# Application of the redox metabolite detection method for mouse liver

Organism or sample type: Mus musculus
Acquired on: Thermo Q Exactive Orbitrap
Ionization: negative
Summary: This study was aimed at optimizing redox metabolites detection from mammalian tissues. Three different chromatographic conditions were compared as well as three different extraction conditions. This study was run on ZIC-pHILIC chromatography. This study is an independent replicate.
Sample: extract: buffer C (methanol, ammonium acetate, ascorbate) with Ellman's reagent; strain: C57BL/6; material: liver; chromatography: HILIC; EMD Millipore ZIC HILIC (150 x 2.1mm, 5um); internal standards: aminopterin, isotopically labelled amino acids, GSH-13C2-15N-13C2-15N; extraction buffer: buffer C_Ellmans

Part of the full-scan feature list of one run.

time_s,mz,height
242,98.743,1.7e6
242,168.046,1.7e6
242,353.975,1.1e6
242,307.004,9.6e5
242,416.947,8.6e5
242,246.970,6.7e5
244,193.008,4.0e6
244,140.990,1.1e6
244,234.985,1.1e6
244,283.264,7.1e5
245,256.974,2.2e6
245,258.091,1.4e6
245,229.975,1.2e6
245,154.997,1.1e6
245,259.963,9.8e5
245,148.994,8.8e5
247,257.951,7.1e5
247,189.992,7.1e5
247,394.908,6.6e5
247,258.020,5.8e5
248,394.931,1.5e6
248,103.040,1.3e6
248,394.923,8.6e5
248,259.966,5.2e5
250,241.218,5.3e5
253,134.047,8.7e5
254,135.945,2.2e6
256,178.992,6.8e5
257,94.981,3.3e6
258,137.941,9.9e5
258,218.104,9.9e5
260,325.185,5.9e5
264,94.981,3.0e6
266,135.945,2.2e6
270,227.202,7.6e5
272,199.170,7.5e5
272,253.218,5.1e5
276,166.018,1.3e6
279,269.039,1.6e6
279,228.013,1.3e7
279,272.002,5.3e6
279,198.015,3.6e6
279,145.051,7.1e5
279,561.991,5.9e5
281,362.993,1.2e7
281,758.970,3.0e6
281,726.996,1.0e6
281,181.051,6.1e5
282,245.015,1.3e6
282,275.013,1.3e7
282,111.020,1.8e6
282,135.971,8.2e5
284,103.040,1.6e6
287,94.981,3.3e6
288,135.945,1.9e6
288,157.124,9.1e5
290,89.024,6.1e5
294,164.072,4.5e6
294,135.945,1.7e6
296,111.020,4.3e6
297,137.941,7.1e5
297,243.062,6.3e5
299,103.040,2.9e6
300,89.024,1.7e7
300,94.981,3.3e6
303,89.024,3.9e7
311,89.024,7.6e7
311,94.981,3.1e6
311,143.108,9.6e5
315,135.032,1.3e6
315,91.040,5.3e5
317,130.088,8.0e5
318,89.025,8.2e7
321,91.029,6.0e5
324,89.028,5.1e5
327,394.966,1.2e8
327,257.982,3.8e7
327,187.042,1.7e7
327,306.986,1.1e7
327,790.942,5.2e6
327,186.046,4.2e6
327,229.987,3.4e6
327,260.993,9.3e5
327,221.012,8.9e5
327,583.016,8.3e5
327,426.938,8.0e5
327,135.971,7.9e5
327,275.979,7.4e5
327,273.976,6.9e5
327,303.975,5.5e5
329,89.025,7.1e7
332,89.025,3.8e7
332,193.072,5.1e5
336,130.087,8.2e6
338,89.024,1.4e7
338,143.108,8.9e5
342,89.024,8.3e6
344,364.992,6.3e6
345,274.000,1.6e6
345,129.019,5.4e5
348,135.971,7.0e5
353,128.035,1.5e6
354,408.091,7.5e5
354,196.073,5.8e5
357,267.074,6.8e6
357,116.072,5.1e5
358,135.945,1.2e6
358,143.108,9.6e5
358,135.971,7.3e5
360,135.031,2.0e6
360,138.986,1.2e6
361,89.024,2.6e6
364,116.072,8.2e5
366,94.981,2.9e6
367,148.044,5.5e5
370,187.073,2.6e6
370,173.009,5.7e5
372,203.083,1.5e6
373,94.981,2.9e6
373,135.945,1.1e6
376,89.024,2.1e6
376,124.991,2.1e6
382,135.971,8.3e5
382,91.022,5.8e5
387,135.945,1.0e6
399,191.020,4.2e6
399,129.019,3.6e6
399,91.022,5.5e5
400,163.061,5.0e5
402,94.981,2.9e6
403,394.966,2.9e7
403,257.982,3.4e6
403,306.986,2.1e6
403,790.942,1.2e6
403,364.991,7.5e5
405,91.022,5.6e5
407,135.945,8.7e5
408,257.982,2.9e6
410,151.026,4.7e6
411,135.945,7.7e5
417,91.022,5.4e5
422,91.022,5.8e5
425,116.072,3.7e6
425,135.945,7.1e5
426,135.971,9.0e5
432,89.024,1.8e6
434,391.572,8.5e5
435,784.155,7.6e5
436,394.965,2.7e7
436,306.985,1.9e6
436,257.982,1.8e6
438,790.942,5.2e5
440,105.019,1.4e6
440,135.971,9.1e5
441,206.031,6.6e5
444,114.056,1.2e6
444,135.945,6.1e5
446,91.022,6.3e5
450,180.067,1.7e6
450,89.024,1.6e6
450,283.068,1.0e6
450,790.942,6.3e5
452,135.945,6.2e5
458,135.030,6.3e5
464,394.966,8.5e7
464,257.981,1.1e7
464,306.985,6.9e6
464,153.997,5.9e6
464,790.942,3.1e6
464,169.992,1.5e6
464,152.989,1.5e6
464,138.986,1.5e6
464,229.986,1.0e6
464,364.991,9.8e5
464,426.937,7.2e5
464,260.993,6.1e5
464,350.976,5.5e5
467,335.050,5.6e5
470,135.030,2.5e6
473,167.021,7.2e6
474,331.053,1.2e6
474,163.025,7.2e6
474,103.004,2.1e6
474,135.945,5.4e5
474,91.022,5.3e5
477,307.048,6.6e5
477,254.698,6.2e5
477,403.556,7.8e5
479,91.022,5.9e5
480,394.966,3.9e7
480,306.985,3.0e6
480,257.982,3.0e6
480,790.942,1.2e6
480,426.937,5.8e5
482,383.115,9.5e5
483,135.030,1.0e7
483,226.997,2.2e6
483,316.991,1.9e6
483,165.041,1.3e6
483,279.053,1.0e6
485,91.022,5.5e5
488,145.014,7.1e6
488,245.043,1.4e6
489,135.971,7.9e5
492,394.966,3.4e7
492,306.985,2.6e6
492,257.982,2.1e6
492,91.022,6.2e5
494,572.081,1.1e6
497,91.022,5.5e5
501,257.982,5.5e5
503,135.971,6.7e5
504,394.966,8.2e6
504,306.986,5.4e5
506,173.009,5.5e5
509,139.985,2.7e6
509,71.014,5.2e5
510,394.966,2.6e7
510,306.985,1.8e6
510,257.981,1.3e6
510,215.033,1.6e6
512,367.106,1.3e6
513,147.030,8.1e5
516,394.965,2.1e7
516,306.986,1.4e6
516,257.982,6.6e5
518,94.981,3.1e6
518,195.060,7.9e5
519,177.041,9.6e5
519,195.042,8.0e5
521,391.110,1.3e6
521,101.024,1.6e6
522,195.051,1.4e8
522,399.096,1.3e7
522,383.101,9.4e6
522,89.024,3.6e6
522,398.099,3.3e6
522,71.014,1.4e6
522,369.085,8.8e5
522,118.051,7.7e5
522,387.079,6.4e5
522,87.009,6.3e5
523,382.105,2.2e6
524,165.041,3.0e6
524,395.064,5.8e5
525,113.024,2.9e6
525,331.555,9.5e5
525,195.061,7.1e5
527,154.062,6.1e6
527,664.120,2.0e6
527,288.120,2.0e6
527,353.054,8.4e5
528,371.084,6.6e6
528,101.024,1.8e6
528,179.056,1.8e6
529,379.069,3.3e6
529,363.074,1.8e6
529,378.073,9.0e5
530,71.014,1.6e6
531,394.965,3.6e7
531,306.985,2.4e6
531,257.981,1.2e6
531,570.998,9.2e5
531,191.020,4.8e6
531,113.024,3.3e6
531,147.030,1.2e6
531,119.035,9.6e5
531,143.108,9.3e5
532,367.052,2.5e6
534,175.015,1.8e6
536,85.030,8.3e5
537,359.043,1.0e7
537,94.981,3.1e6
537,129.019,2.5e6
537,358.047,2.4e6
537,143.035,7.4e5
537,373.039,7.4e5
537,91.022,6.5e5
537,385.063,5.5e5
539,174.017,5.4e6
539,113.024,3.5e6
539,88.040,1.7e6
539,171.007,1.1e6
539,161.046,9.2e5
539,318.096,7.3e5
540,175.031,4.6e6
540,175.017,4.3e6
540,209.031,5.7e5
542,351.057,1.3e7
542,126.003,3.0e6
542,99.009,5.9e5
543,134.047,5.2e5
544,175.025,6.4e8
544,394.966,5.1e7
544,346.056,3.4e7
544,115.004,2.0e7
544,522.088,7.3e6
544,471.071,5.4e6
544,306.985,3.3e6
544,87.009,3.2e6
544,257.982,2.0e6
544,364.991,1.8e6
544,570.998,1.7e6
544,271.004,8.2e5
544,127.004,7.8e5
544,693.123,6.1e5
546,300.040,1.2e7
546,322.022,6.9e5
547,249.022,2.4e6
549,124.007,9.3e7
549,125.007,7.0e5
549,79.957,6.2e5
550,175.018,6.6e6
550,175.037,1.4e6
550,229.977,1.4e6
550,175.003,8.6e5
550,499.052,6.1e5
550,407.013,5.0e5
553,175.034,2.8e6
553,406.009,2.7e6
553,456.087,1.8e6
553,127.051,9.9e5
553,182.009,8.3e5
553,124.012,6.7e5
555,175.018,2.2e6
556,145.062,1.3e7
558,394.966,8.2e7
558,306.986,6.3e6
558,153.997,4.4e6
558,257.982,4.2e6
558,790.942,1.6e6
558,570.998,1.4e6
558,169.992,8.7e5
558,138.986,5.9e5
558,260.993,5.6e5
559,662.104,2.1e6
559,426.938,6.5e5
559,364.991,1.8e6
559,540.054,1.6e6
559,152.989,6.1e5
561,188.057,4.6e6
561,375.038,8.0e5
561,663.107,5.9e5
562,135.971,8.6e5
565,331.072,1.9e7
565,272.089,1.9e6
568,324.094,5.0e5
573,94.981,2.8e6
574,394.966,2.2e8
574,257.982,2.8e7
574,306.986,2.2e7
574,153.997,1.8e7
574,790.942,8.7e6
574,364.991,5.5e6
574,138.986,4.0e6
574,169.992,3.8e6
574,152.989,3.1e6
574,229.987,2.6e6
574,570.999,1.9e6
574,260.993,1.7e6
574,426.938,1.5e6
574,321.985,1.4e6
574,350.976,1.4e6
574,286.060,1.3e6
574,110.985,1.2e6
574,276.988,1.2e6
574,519.980,1.2e6
574,527.044,1.1e6
574,110.991,9.3e5
574,135.971,8.8e5
574,138.020,7.1e5
574,275.979,6.9e5
574,340.125,6.8e5
574,277.996,6.7e5
574,335.017,5.9e5
574,122.991,5.6e5
574,303.975,5.2e5
574,273.976,5.1e5
576,128.035,1.1e6
577,332.076,2.0e6
577,333.068,7.6e5
577,353.054,6.9e5
577,277.944,5.6e5
577,78.959,5.3e5
578,259.984,1.2e6
580,364.991,3.5e6
580,124.007,2.5e6
580,527.044,8.9e5
580,286.060,5.6e5
581,146.046,8.3e6
581,128.035,1.3e6
581,102.056,5.9e5
584,545.065,7.0e5
584,96.970,6.2e5
586,214.049,1.6e6
589,89.024,9.1e5
589,251.024,6.3e5
590,503.055,2.6e7
590,558.066,3.7e6
590,304.061,1.9e7
